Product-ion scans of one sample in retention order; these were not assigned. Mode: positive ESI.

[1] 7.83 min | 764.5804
- intense, >40%: 102.1258
- moderate, 10-40%: 103.1285; 231.1153
- faint, <10%: 102.9926; 439.1938; 551.3307; 725.4168

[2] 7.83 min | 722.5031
- intense, >40%: 439.1988; 495.2653; 551.3253; 607.3915; 685.4333
- moderate, 10-40%: 440.2030; 496.2604; 552.3216; 608.3965
- faint, <10%: 664.4597

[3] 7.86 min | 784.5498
- intense, >40%: 122.0961
- moderate, 10-40%: 123.1015; 124.0878
- faint, <10%: 116.1435; 175.1347; 384.1310; 495.2664; 551.3252; 607.3965; 663.4565

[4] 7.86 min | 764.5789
- intense, >40%: 102.1258
- moderate, 10-40%: 103.1321; 647.4095; 725.3719
- faint, <10%: 608.4103; 609.4012; 709.2996; 710.3525; 726.3801; 727.3994

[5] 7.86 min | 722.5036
- intense, >40%: 495.2611; 551.3267; 607.3887; 685.4294
- moderate, 10-40%: 439.2051; 496.2635; 552.3130; 608.3839; 663.4476; 664.4709

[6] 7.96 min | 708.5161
- intense, >40%: 439.1985; 495.2584; 551.3231; 607.3940; 608.3926; 663.4523
- moderate, 10-40%: 383.1314; 440.2131; 552.3260; 667.2354

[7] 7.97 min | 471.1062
- intense, >40%: 172.1140
- moderate, 10-40%: 83.0828; 116.0529; 173.1159; 175.1513; 439.1790; 469.3568
- faint, <10%: 95.0777; 260.0391; 432.3797

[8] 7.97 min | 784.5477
- intense, >40%: 122.0957
- moderate, 10-40%: 124.0868; 495.2526
- faint, <10%: 117.1485; 123.0973; 212.0850; 264.0528; 537.3797; 551.3438; 663.4414

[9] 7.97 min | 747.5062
- intense, >40%: 233.0773; 269.0994; 747.4995
- moderate, 10-40%: 187.0715; 205.0847; 251.0929; 260.1595; 403.2075; 627.4570; 687.4878

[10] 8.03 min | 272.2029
- intense, >40%: 272.2003
- moderate, 10-40%: 159.0662; 172.0798; 184.0728; 185.0835; 188.0697; 270.1870
- faint, <10%: 158.0531; 160.0898; 175.0591

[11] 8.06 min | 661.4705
- intense, >40%: 225.0735; 661.4645
- moderate, 10-40%: 161.0573; 179.0721; 207.0584; 549.3374; 601.4529
- faint, <10%: 189.0577; 377.1913; 602.4601

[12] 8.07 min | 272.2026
- intense, >40%: 159.0682; 270.1854; 272.2027
- moderate, 10-40%: 160.0682; 172.0756; 175.0625; 184.0741; 185.0801; 186.0612
- faint, <10%: 198.0984

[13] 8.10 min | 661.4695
- intense, >40%: 225.0756; 661.4623
- moderate, 10-40%: 161.0572; 189.0573; 377.1868; 549.3347; 601.4431; 602.4413
- faint, <10%: 207.0729; 243.0848

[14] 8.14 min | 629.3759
- intense, >40%: 629.3696
- moderate, 10-40%: 575.9026; 626.5928; 626.9454
- faint, <10%: 277.1162; 361.1127; 388.3649; 419.3319; 464.3075; 585.4871

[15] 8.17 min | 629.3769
- intense, >40%: 137.1124; 172.1194; 337.2120; 355.0699; 383.1321; 396.8394; 442.2034; 501.3605; 516.1107; 627.4549

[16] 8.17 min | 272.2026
- intense, >40%: 159.0664; 184.0744; 270.1836; 272.1992
- moderate, 10-40%: 172.0772; 185.0801
- faint, <10%: 118.0610; 168.0793; 175.0618; 212.1353

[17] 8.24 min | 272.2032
- intense, >40%: 272.2000
- moderate, 10-40%: 159.0685; 172.0820; 184.0738; 185.0828; 270.1810
- faint, <10%: 158.0525; 173.0822; 186.0865; 187.0817

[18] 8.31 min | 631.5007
- intense, >40%: 418.2427; 474.3094; 530.3712; 586.4317
- moderate, 10-40%: 306.1276; 362.1894; 475.3099; 531.3693; 532.3821; 587.4423

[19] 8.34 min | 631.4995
- intense, >40%: 418.2467; 474.3083; 530.3714; 531.3765; 586.4326
- moderate, 10-40%: 362.1901; 419.2382; 475.3152; 476.3157; 587.4504

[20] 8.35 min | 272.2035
- intense, >40%: 270.1862; 272.2009
- moderate, 10-40%: 159.0708; 172.0729
- faint, <10%: 170.0603; 171.0759; 184.0775; 186.0837; 188.0774; 198.0889

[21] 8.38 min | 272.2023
- intense, >40%: 272.2020
- moderate, 10-40%: 159.0677; 172.0753; 173.0848; 184.0735; 185.0814; 270.1850
- faint, <10%: 160.0710; 186.0944; 198.0918

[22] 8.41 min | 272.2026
- intense, >40%: 272.2001
- moderate, 10-40%: 159.0677; 172.0737; 184.0767; 185.0838; 270.1866
- faint, <10%: 130.0628; 160.0675; 186.0912; 198.0913

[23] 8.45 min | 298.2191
- intense, >40%: 159.0656; 172.0759; 173.0823; 184.0766; 185.0790
- moderate, 10-40%: 123.8792; 130.0627; 200.1081; 256.2091; 259.1456

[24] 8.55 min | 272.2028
- intense, >40%: 184.0767; 270.1836; 272.2017
- moderate, 10-40%: 159.0718; 160.0747; 172.0740
- faint, <10%: 146.0616; 173.0832; 185.0769; 199.0933

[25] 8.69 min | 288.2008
- intense, >40%: 175.0641; 186.0567; 286.1796
- moderate, 10-40%: 146.0534; 156.0719; 176.0472; 189.0840; 198.0849; 199.9282; 273.2045

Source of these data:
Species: Pseudomonas aeruginosa
MS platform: microTOF LC
Preparation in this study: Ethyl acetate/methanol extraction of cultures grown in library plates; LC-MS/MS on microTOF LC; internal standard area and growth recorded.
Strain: PA14
Extract: ethyl acetate/methanol
Genotype: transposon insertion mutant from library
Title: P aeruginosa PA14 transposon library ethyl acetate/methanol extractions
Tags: proteomics
